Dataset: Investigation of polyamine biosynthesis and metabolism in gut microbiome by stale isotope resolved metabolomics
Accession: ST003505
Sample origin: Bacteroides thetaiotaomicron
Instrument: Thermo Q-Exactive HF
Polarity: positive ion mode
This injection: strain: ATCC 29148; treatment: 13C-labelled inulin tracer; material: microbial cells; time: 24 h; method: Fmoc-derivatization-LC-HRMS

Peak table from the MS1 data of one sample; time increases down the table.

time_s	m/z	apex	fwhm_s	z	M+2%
564	951.865	1.6e6	10	-	-
564	179.101	1.6e6	4	-	-
564	95.050	1.3e6	11	-	-
564	962.969	1.1e6	10	-	-
564	183.080	9.5e5	6	-	-
564	80.145	9.3e5	10	-	-
564	951.363	8.0e5	7	-	-
564	232.080	7.8e5	6	-	-
564	90.039	7.6e5	11	-	-
565	104.058	4.8e6	7	-	-
565	165.074	3.9e6	10	-	-
565	179.093	3.4e6	10	-	-
565	121.058	2.4e6	9	-	-
565	405.217	2.3e6	12	-	-
565	805.290	2.1e6	11	-	-
565	746.772	1.6e6	15	-	-
565	184.088	1.4e6	8	-	-
565	342.149	1.3e6	7	-	-
565	891.269	1.2e6	12	-	-
565	84.960	1.1e6	15	-	-
565	117.058	1.1e6	6	-	-
565	90.040	8.7e5	8	-	-
566	121.141	2.2e6	5	-	-
566	120.988	2.2e6	7	-	-
566	918.362	1.5e6	12	2	-
566	131.069	1.4e6	11	-	-
566	129.092	1.2e6	6	-	-
566	111.021	1.2e6	8	-	-
566	182.221	1.1e6	3	-	-
566	476.219	1.0e6	10	-	-
566	212.082	9.3e5	6	-	-
566	427.667	8.5e5	6	-	-
566	185.023	8.4e5	19	-	-
567	138.091	5.1e6	12	-	-
567	559.712	3.0e6	15	-	-
567	77.039	2.2e6	5	-	-
567	567.197	1.8e6	11	-	-
567	469.261	1.7e6	8	-	-
567	746.271	1.7e6	15	-	-
567	459.228	1.4e6	7	-	-
567	245.107	1.1e6	6	-	-
567	873.800	1.0e6	10	-	-
567	102.509	9.6e5	6	-	-
567	121.061	5.8e6	9	-	-
567	738.285	5.5e6	14	-	-
567	104.058	4.4e6	5	-	-
567	182.074	2.7e6	6	-	-
567	730.296	2.0e6	13	2	-
567	447.191	1.8e6	10	-	-
567	326.175	1.7e6	8	-	-
567	208.045	1.5e6	19	-	-
567	143.073	1.1e6	11	-	-
567	487.214	1.1e6	7	-	-
567	406.221	8.4e5	7	-	-
567	297.242	8.0e5	9	-	-
568	304.868	3.9e6	3	-	-
568	209.064	3.2e6	20	-	-
568	120.990	1.4e6	9	-	-
568	917.861	1.4e6	12	-	-
568	100.033	1.0e6	3	-	-
568	365.186	7.7e5	6	-	-
568	271.165	7.6e5	5	-	-
568	80.146	7.6e5	4	-	-
568	228.056	2.4e6	6	-	-
568	497.244	1.5e6	8	-	-
568	747.274	1.2e6	12	-	-
568	604.241	1.0e6	5	-	-
568	455.352	9.6e5	8	-	-
568	222.067	8.5e5	5	-	-
569	738.786	5.9e6	14	2	-
569	467.254	4.9e6	7	1	-
569	384.147	2.3e6	17	-	-
569	566.695	2.2e6	11	-	-
569	304.877	2.0e6	6	-	-
569	626.216	1.2e6	19	-	-
569	108.537	1.1e6	4	-	-
569	773.292	9.7e5	13	-	-
569	460.084	8.3e5	13	-	-
570	305.128	3.1e6	9	1	-
570	97.992	1.9e6	12	-	-
570	81.521	1.2e6	15	-	-
570	467.217	9.1e5	9	-	-
570	560.214	8.7e5	6	-	-
570	352.321	8.4e5	6	-	-
570	210.021	8.3e5	10	-	-
570	292.133	7.8e5	6	-	-
570	159.029	1.2e6	8	-	-
570	337.107	1.1e6	7	-	-
570	163.039	1.1e6	16	-	-
570	741.292	1.0e6	12	-	-
570	731.298	9.8e5	10	-	-
570	368.205	8.2e5	7	-	-
571	489.179	1.2e6	7	-	-
572	379.635	7.7e6	18	1	-
572	558.709	7.7e6	16	2	-
572	771.787	4.2e6	17	-	-
572	739.789	1.5e6	15	-	-
572	389.205	1.5e6	16	-	-
572	507.189	1.3e6	7	-	-
572	489.237	1.1e6	7	-	-
572	551.222	8.9e5	4	-	-
573	207.543	4.6e6	21	-	-
573	233.562	1.4e6	14	-	-
573	388.202	5.7e6	16	-	-
574	387.119	1.7e6	15	-	-
574	182.091	1.0e6	5	-	-
575	374.136	2.7e6	7	1	-
575	592.714	2.6e6	8	-	-
575	550.291	2.5e6	16	1	-
575	572.273	1.9e6	10	1	-
575	389.184	1.3e6	9	1	-
575	369.181	9.9e5	9	1	-
575	174.076	1.3e6	9	-	-
575	399.170	1.2e6	9	1	-
575	390.110	1.1e6	6	-	-
575	375.168	1.0e6	10	-	-
575	319.104	8.7e5	5	-	-
576	90.055	2.1e6	3	-	-
576	333.120	1.0e6	5	-	-
576	425.105	9.0e5	12	-	-
576	352.154	2.2e6	14	-	-
576	785.785	1.0e6	4	-	-
577	752.282	1.0e6	4	2	-
577	785.254	8.3e5	3	-	-
578	572.707	1.6e6	4	2	-
578	606.209	1.1e6	3	2	-
578	393.130	5.2e6	9	2	-
578	121.061	1.3e6	3	-	-
578	799.781	1.1e6	11	2	-
578	426.634	8.9e5	6	-	-
578	627.285	8.0e5	6	-	-
579	766.280	1.8e6	4	2	-
580	780.277	2.5e6	12	2	-
580	586.704	2.2e6	8	2	-
580	166.078	1.8e6	3	-	-
580	833.787	1.3e6	7	-	-
580	813.780	3.2e6	9	-	-
580	107.049	2.0e6	4	-	-
580	214.558	9.5e5	10	-	-
581	93.070	3.9e6	13	-	-
581	90.055	3.0e6	8	-	-
581	224.128	1.3e6	18	-	-
581	419.197	1.1e6	8	-	-
581	166.073	1.1e6	9	-	-
582	118.086	5.2e6	2	-	-
582	408.131	1.9e6	21	-	-
582	833.286	1.1e6	7	-	-
582	268.133	9.1e5	9	-	-
582	557.214	8.2e5	9	-	-
582	525.238	7.8e5	13	-	-
582	304.877	2.1e6	4	-	-
582	780.447	2.0e6	7	1	-
582	221.541	1.3e6	5	-	-
582	620.708	1.1e6	13	2	-
582	587.707	1.0e6	9	-	-
582	593.714	1.0e6	9	-	-
582	83.033	9.5e5	9	-	-
582	834.288	9.0e5	7	-	-
582	121.078	8.6e5	4	-	-
582	455.164	8.3e5	10	-	-
583	374.175	5.2e6	6	1	-
583	797.283	3.6e6	11	-	-
583	179.076	3.0e6	6	-	-
583	829.220	2.0e6	12	1	-
583	433.212	1.7e6	10	1	-
583	179.098	1.4e6	6	-	-
583	102.047	1.3e6	7	-	-
583	852.259	1.1e6	4	-	-
583	132.102	7.3e6	3	-	-
583	407.630	6.3e6	19	-	-
583	118.087	6.3e6	4	1	38
583	813.249	5.2e6	9	1	16
583	131.049	4.2e6	9	1	-
583	149.060	3.7e6	10	1	-
583	814.288	3.1e6	9	2	-
583	357.279	3.1e6	13	1	-
583	175.087	1.9e6	6	-	-
583	165.070	1.7e6	18	-	-
583	152.107	1.3e6	6	-	-
583	483.100	1.2e6	25	-	-
583	77.039	1.2e6	7	-	-
583	750.315	1.1e6	10	-	-
583	603.275	1.0e6	5	-	-
583	229.082	9.5e5	9	-	-
583	148.076	9.2e5	6	-	-
583	86.143	8.5e5	8	-	-
584	144.081	5.7e6	7	1	-
584	461.207	3.3e6	6	1	-
584	167.083	1.9e6	8	-	-
584	192.066	1.7e6	9	-	-
584	592.713	1.5e6	9	-	-
584	128.050	1.5e6	6	-	-
584	304.867	1.5e6	3	-	-
584	121.078	1.3e6	4	-	-
584	786.286	1.2e6	6	2	-
584	119.073	1.0e6	7	-	-
584	219.077	9.9e5	6	-	-
585	409.249	4.4e6	9	-	-
585	798.287	2.8e6	9	1	-
585	431.231	2.6e6	9	-	-
585	180.085	9.2e5	8	-	-
585	411.255	8.7e5	8	-	-
585	601.704	3.6e6	10	2	-
585	222.560	2.2e6	22	-	-
585	419.137	1.5e6	9	-	-
585	441.181	8.8e5	9	-	-
586	179.077	2.5e6	10	-	-
586	442.074	1.5e6	25	-	-
586	620.207	1.3e6	10	1	-
586	166.208	1.0e6	8	-	-
586	798.773	1.0e6	5	-	-
586	179.222	8.8e5	3	-	-
586	591.180	7.8e5	12	-	-
586	214.056	5.1e6	28	-	-
586	547.259	1.5e6	3	-	-
586	168.090	1.5e6	9	-	-
586	243.073	1.3e6	7	-	-
586	410.252	1.3e6	7	-	-
586	254.581	1.0e6	7	-	-
586	165.963	8.0e5	9	-	-
587	449.280	3.2e6	7	1	-
587	234.569	2.6e6	25	-	-
587	593.214	1.5e6	11	-	-
587	713.322	1.1e6	10	-	-
587	245.060	8.6e5	25	-	-
587	741.317	2.6e6	8	1	-
587	310.180	1.2e6	12	-	-
587	408.145	7.8e5	12	-	-
588	304.872	8.9e5	5	-	-
588	489.273	8.5e5	11	-	-
588	371.197	1.2e6	9	-	-
588	344.126	8.1e5	7	-	-
589	583.709	2.6e6	12	2	-
589	777.278	2.3e6	8	2	-
590	354.170	8.0e6	12	1	-
590	360.121	1.4e6	13	-	-
590	763.289	8.7e5	10	-	-
590	318.113	8.4e5	8	-	-
590	409.212	7.9e5	10	-	-
590	176.092	4.7e6	11	1	-
590	130.086	2.8e6	22	-	-
590	332.128	2.2e6	8	-	-
590	242.054	1.5e6	24	-	-
590	764.291	9.2e5	6	-	-
591	584.712	1.2e6	12	-	-
591	237.589	8.1e5	10	-	-
592	170.097	3.2e6	17	-	-
592	134.109	1.3e6	10	-	-
592	760.792	8.6e5	8	1	-
593	226.080	4.6e6	14	2	-
593	86.097	3.8e6	13	-	-
593	217.075	3.1e6	16	2	-
593	392.126	2.6e6	10	-	-
593	133.105	1.9e6	10	-	-
593	356.177	1.1e6	7	-	-
593	378.158	1.0e6	7	-	-
593	209.087	9.2e5	7	-	-
593	376.138	8.8e5	8	1	-
593	139.018	7.9e5	5	-	-
593	390.136	3.6e6	14	2	-
593	113.964	2.2e6	17	-	-
593	778.788	9.0e5	9	-	-
594	683.341	8.6e5	10	1	-
595	179.095	7.7e5	9	-	-
596	261.032	1.4e6	27	-	-
596	193.101	8.5e5	10	-	-
596	225.062	8.4e5	13	-	-
596	88.024	1.0e6	5	-	-
598	102.092	8.2e5	8	-	-
599	455.352	7.6e6	10	1	-
599	437.342	6.2e6	10	1	-
599	481.234	1.2e6	7	1	-
599	333.102	1.3e6	15	2	-
599	419.196	1.3e6	10	1	-
599	419.331	1.0e6	8	-	-
601	233.060	1.0e6	18	-	-
601	220.572	9.9e5	22	-	-
602	410.400	9.5e5	8	-	-
602	173.045	3.1e6	8	1	-
602	373.105	1.0e6	7	1	-
603	351.123	4.9e6	8	1	4
604	598.291	1.2e6	8	1	-
604	113.964	3.0e6	11	-	-
605	90.056	2.1e6	8	-	-
605	512.468	1.4e6	10	-	-
605	473.363	1.3e6	9	1	-
605	268.133	1.1e6	8	1	-
605	84.960	8.4e5	56	-	-
607	98.512	7.0e6	20	-	-
607	82.538	2.8e6	44	-	-
607	180.555	9.2e5	15	-	-
607	125.986	2.2e6	19	-	-
607	209.059	1.3e6	17	-	-
607	701.333	1.1e6	12	1	-
607	169.047	9.2e5	38	-	-
608	113.964	3.6e6	11	-	-
608	443.207	1.4e6	9	-	-
609	81.521	1.5e6	68	-	-
610	111.039	7.1e6	24	-	-
610	450.740	1.3e6	10	2	-
610	100.033	7.9e5	50	-	-
611	88.024	7.8e5	6	-	-
611	723.315	7.9e5	7	1	-
612	465.188	1.1e6	7	-	-
613	382.141	2.6e6	9	1	-
613	307.198	2.1e6	12	-	-
613	437.194	1.5e6	10	-	-
613	569.241	1.3e6	6	1	-
613	88.024	1.2e6	4	-	-
613	436.742	1.2e6	10	2	-
613	398.116	1.0e6	8	1	-
613	497.360	7.7e5	5	1	-
613	399.326	3.6e6	10	1	-
613	200.201	3.4e6	9	1	-
613	219.174	2.9e6	10	1	-
613	584.452	2.4e6	9	1	9
613	207.174	2.0e6	10	1	-
613	140.068	1.7e6	9	-	-
613	263.201	1.6e6	10	1	-
613	514.865	1.3e6	8	1	-
613	189.164	1.2e6	10	-	-
613	427.357	1.2e6	9	-	-
613	331.263	1.2e6	10	1	-
613	195.174	1.2e6	10	1	-
613	149.133	1.1e6	11	-	-
613	731.537	8.9e5	6	2	-
614	381.315	4.0e6	10	1	-
614	600.357	1.6e6	14	1	10
614	104.071	1.6e6	8	-	-
614	535.378	1.5e6	8	2	-
614	409.346	1.5e6	10	-	-
614	326.692	1.4e6	11	1	-
614	389.184	1.0e6	12	1	-
614	498.394	9.2e5	9	1	-
614	397.227	8.4e5	10	-	-
614	233.190	8.1e5	10	-	-
615	203.180	9.4e5	10	1	-
615	304.872	8.8e5	4	-	-
615	298.193	1.4e6	13	2	-
615	310.717	1.3e6	13	-	-
615	306.179	9.2e5	9	-	-
615	457.405	8.7e5	9	-	-
616	201.164	9.5e5	11	-	-
616	571.221	8.8e5	8	1	-
616	281.138	8.8e5	10	-	-
616	515.367	8.7e5	8	-	-
616	245.190	7.6e5	10	-	-
616	439.165	4.8e6	8	1	-
616	547.259	1.0e6	6	-	-
618	416.233	4.8e6	8	1	4
618	556.224	1.3e6	8	1	-
618	420.731	1.2e6	7	-	-
618	479.204	7.9e5	8	1	-
619	213.064	1.2e6	7	-	-
619	745.323	1.1e6	7	1	-
619	350.119	1.7e6	7	-	-
619	89.043	1.7e6	9	-	-
620	204.059	2.5e6	7	2	-
620	94.046	2.3e6	28	-	-
620	101.079	1.7e6	36	-	-
620	390.058	2.1e6	9	-	-
620	106.069	1.8e6	9	-	-
620	392.056	9.8e5	9	1	-
620	380.126	7.6e5	7	-	-
621	136.076	1.4e6	8	-	-
622	368.186	1.7e6	9	1	-
622	224.083	2.3e6	9	2	-
622	167.013	1.7e6	39	-	-
622	123.041	1.5e6	70	-	-
622	342.249	1.2e6	13	3	-
622	234.092	9.1e5	9	-	-
622	456.442	8.1e5	9	-	-
623	459.356	1.0e6	9	1	-
623	232.070	7.8e5	10	2	-
623	225.087	7.7e5	9	2	-
624	100.113	1.7e6	10	1	-
624	566.442	8.2e5	9	1	-
624	146.118	4.6e6	9	1	-
624	120.081	4.1e6	8	-	-
624	233.089	2.1e6	10	2	-
624	148.124	1.5e6	8	-	-
624	190.108	1.1e6	8	1	-
625	428.169	2.0e6	5	-	-
625	547.259	1.5e6	2	1	-
625	673.266	1.5e6	7	1	11
625	338.342	1.4e6	2	1	-
625	569.242	9.1e5	5	1	-
626	255.232	1.0e6	33	1	-
628	130.159	2.3e6	112	-	-
629	143.997	1.4e6	63	-	-
630	113.964	3.7e6	5	-	-
630	184.112	9.4e5	12	-	-
630	185.023	8.0e5	62	-	-
632	114.092	1.9e6	7	-	-
632	327.078	1.4e6	8	1	-
632	102.034	7.5e6	26	-	-
632	111.039	6.4e6	29	-	-
632	94.046	2.4e6	34	-	-
632	125.986	2.2e6	37	-	-
632	432.190	2.0e6	8	1	-
